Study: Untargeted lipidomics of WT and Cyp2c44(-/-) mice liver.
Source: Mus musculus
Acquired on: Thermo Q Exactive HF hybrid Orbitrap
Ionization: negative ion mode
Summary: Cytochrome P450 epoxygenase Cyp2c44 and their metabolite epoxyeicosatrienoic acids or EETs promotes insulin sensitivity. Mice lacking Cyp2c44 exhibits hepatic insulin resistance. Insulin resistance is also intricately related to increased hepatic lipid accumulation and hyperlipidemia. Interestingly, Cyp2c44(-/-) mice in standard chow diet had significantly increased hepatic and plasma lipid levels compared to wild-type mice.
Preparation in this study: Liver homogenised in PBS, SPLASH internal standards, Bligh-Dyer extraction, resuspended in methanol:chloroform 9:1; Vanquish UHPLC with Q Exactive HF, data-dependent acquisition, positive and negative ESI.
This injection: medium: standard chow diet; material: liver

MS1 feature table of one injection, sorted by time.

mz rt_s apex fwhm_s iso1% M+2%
261.0980 461 2.1e5 6 - -
357.1563 461 2.1e5 12 - -
299.1870 461 2.1e5 9 - -
749.5946 461 2.0e5 12 - -
431.2289 461 2.0e5 6 - -
343.1768 461 1.9e5 11 - -
269.1760 461 1.9e5 8 - -
753.6241 461 1.9e5 10 - -
271.0826 461 1.8e5 9 - -
507.4419 461 1.8e5 5 - -
287.1502 461 1.7e5 12 - -
269.1032 461 1.7e5 10 - -
773.4700 461 1.7e5 6 - -
257.0669 461 1.6e5 9 - -
733.5997 461 1.6e5 9 - -
725.5925 461 1.6e5 14 - -
315.1818 461 1.5e5 9 - -
719.5826 461 1.5e5 12 - -
361.1875 461 1.4e5 17 - -
891.5825 462 8.3e5 3 - -
910.5837 462 7.2e5 9 62 25
820.5669 462 6.8e5 6 38 -
231.0875 462 6.0e5 8 - -
635.4510 462 5.7e5 14 - -
873.5144 462 5.2e5 9 50 -
738.5097 462 4.9e5 6 - -
792.4870 462 4.7e5 6 - -
614.4462 462 4.5e5 8 - -
632.4562 462 3.5e5 5 - -
949.5304 462 2.9e5 6 - -
740.4867 462 2.8e5 4 - -
259.0823 462 2.7e5 10 - -
837.5163 462 2.6e5 9 - -
637.5762 462 2.6e5 15 - -
301.0933 462 2.5e5 5 - -
695.5821 462 2.4e5 14 - -
245.0668 462 2.2e5 8 - -
202.9514 462 2.0e5 12 - -
473.2827 462 1.9e5 12 - -
749.6295 462 1.9e5 15 - -
691.5514 462 1.8e5 9 - -
301.1663 462 1.3e5 18 - -
861.5149 463 7.2e5 5 54 -
214.9692 463 6.7e5 33 - -
876.4799 463 3.6e5 5 - -
793.4370 463 3.0e5 6 - -
801.5498 463 2.9e5 12 - -
832.5218 463 2.0e5 6 - -
677.4994 463 1.8e5 7 - -
605.5128 463 1.5e5 14 - -
697.4173 464 5.7e5 6 39 -
880.5077 464 3.4e5 10 75 -
629.4923 464 3.2e5 5 - -
623.5607 464 2.8e5 9 63 -
737.6302 464 1.9e5 12 - -
215.1289 464 1.3e5 28 - -
304.2370 464 1.1e5 33 - -
923.5067 465 9.3e5 5 54 -
725.4488 465 3.8e5 5 - -
639.4039 465 2.8e5 5 - -
641.4208 465 2.6e5 6 - -
709.4531 465 2.1e5 21 - -
850.5648 465 1.8e5 5 - -
717.5209 465 1.8e5 4 - -
282.2523 465 1.0e5 34 - -
623.4086 467 8.5e5 4 - -
474.3627 467 8.3e5 4 - -
788.4872 467 4.2e5 8 - -
551.5051 467 3.0e5 16 - -
648.4881 467 2.3e5 3 - -
409.3116 467 2.1e5 7 - -
671.3939 467 2.0e5 9 - -
239.0926 467 1.7e5 14 - -
853.5327 467 1.2e5 4 - -
858.5528 468 1.1e6 4 - -
819.5597 468 7.8e5 7 - -
746.4989 468 5.4e5 3 - -
536.3888 468 3.9e5 4 - -
679.5874 468 3.6e5 20 45 -
788.5265 468 2.1e5 12 - -
870.5867 469 1.2e6 12 52 19
844.5675 469 1.1e6 13 46 -
587.4318 469 7.3e5 6 - -
493.4631 469 6.3e5 5 38 -
774.5298 469 5.6e5 7 44 -
575.5042 469 4.4e5 4 43 -
301.2391 469 3.7e5 7 - -
730.5036 469 2.7e5 9 - -
557.4578 469 2.6e5 16 - -
637.4667 469 2.1e5 9 - -
495.4790 469 2.0e5 4 - -
717.4451 469 1.2e5 6 - -
309.2078 469 9.4e4 31 - -
691.5157 470 8.6e5 4 48 -
850.5227 470 7.9e5 5 53 24
938.5928 470 6.0e5 4 63 -
311.2236 470 5.8e5 9 19 -
645.5102 470 5.3e5 4 - -
607.5307 470 5.1e5 10 - -
563.5045 471 9.7e5 8 41 -
758.4760 471 8.1e5 9 46 -
877.2160 471 6.8e5 4 84 -
638.4406 471 6.7e5 4 30 -
523.4736 471 6.3e5 6 48 -
411.3849 471 5.2e5 9 27 -
826.5244 471 4.8e5 8 56 -
964.6501 471 3.1e5 6 60 -
863.5314 471 2.6e5 5 - -
636.4568 471 2.5e5 18 - -
852.4811 471 2.4e5 8 60 -
896.5965 471 1.9e5 16 - -
790.5334 471 1.7e5 13 - -
840.5410 472 7.0e5 5 55 -
581.5148 472 6.3e5 8 44 -
610.4457 472 5.5e5 5 - -
887.5054 472 3.7e5 5 58 -
204.8807 472 3.4e5 5 - -
205.1315 472 1.8e5 5 - -
759.5380 472 1.8e5 9 - -
204.8869 472 1.7e5 5 - -
633.4080 472 1.5e5 5 - -
215.0101 473 7.7e5 90 - -
804.4830 473 7.4e5 5 54 -
617.4208 473 6.4e5 5 - -
860.5467 473 4.2e5 5 - -
607.3921 473 3.1e5 5 - -
589.5199 473 1.8e5 7 - -
886.5833 474 7.8e5 6 49 -
756.5177 474 3.6e5 12 35 -
437.4003 474 7.9e4 17 - -
790.5025 475 9.0e5 5 46 -
621.5463 475 6.9e5 6 44 -
933.6254 475 4.8e5 5 - -
505.4633 475 4.6e5 6 34 -
860.5083 475 4.0e5 4 - -
577.4500 475 3.8e5 8 - -
876.6012 475 3.2e5 5 55 -
711.4679 475 1.2e5 12 - -
695.4733 475 1.0e5 9 - -
600.4657 475 9.9e4 9 - -
763.6463 475 8.0e4 9 - -
924.5769 477 8.1e5 5 56 -
754.5037 477 7.4e5 6 42 -
595.5307 477 7.3e5 7 41 -
908.5817 477 6.1e5 3 62 -
839.5283 477 6.1e5 8 - -
792.5191 477 5.3e5 6 - -
697.4173 477 4.3e5 5 - -
966.5485 477 3.7e5 5 - -
802.5034 477 3.5e5 6 66 -
713.4484 477 3.3e5 6 - -
758.5341 477 3.2e5 10 - -
752.4884 477 2.3e5 6 - -
732.4621 477 2.3e5 7 - -
669.4947 477 2.2e5 6 - -
866.5194 477 2.0e5 10 46 -
695.5104 477 1.7e5 7 - -
269.2123 477 1.0e5 34 - -
509.4925 478 6.3e5 6 32 -
607.4216 478 5.9e5 6 33 -
662.4642 478 4.7e5 5 - -
609.5461 478 4.2e5 6 - -
727.4648 478 2.7e5 8 41 -
916.6278 478 2.3e5 6 50 -
553.4844 478 2.3e5 6 - -
543.4555 478 1.8e5 5 - -
381.3381 478 1.7e5 6 - -
733.6360 478 1.4e5 28 - -
935.6370 478 1.3e5 5 - -
743.4901 479 8.6e5 4 41 -
916.5316 479 5.8e5 4 - -
892.5318 479 5.4e5 4 37 -
522.3935 479 4.9e5 4 - -
838.5186 479 4.3e5 10 - -
814.5192 479 3.9e5 7 - -
212.1372 479 3.1e5 6 - -
206.1371 479 2.6e5 4 - -
661.5777 479 2.4e5 8 37 -
764.4885 479 2.1e5 6 - -
212.1437 479 2.0e5 9 - -
838.5598 479 1.7e5 4 - -
649.6124 479 1.7e5 17 54 -
212.3880 479 1.6e5 11 - -
271.2280 479 1.2e5 33 - -
280.2366 479 1.0e5 32 - -
745.5028 480 9.0e5 6 42 -
631.4364 480 6.1e5 3 - -
647.4522 480 5.5e5 6 44 16
869.5204 480 4.5e5 5 - -
820.5704 480 3.5e5 6 41 -
840.5137 480 1.8e5 3 - -
679.5146 480 1.4e5 11 - -
227.1291 480 1.2e5 34 - -
768.4917 480 9.2e4 6 - -
710.4765 481 3.4e5 7 - -
766.5019 481 2.4e5 13 - -
581.5505 481 2.0e5 8 - -
611.4677 482 1.0e6 6 43 -
942.5483 482 1.0e6 5 57 17
864.5348 482 8.6e5 5 41 -
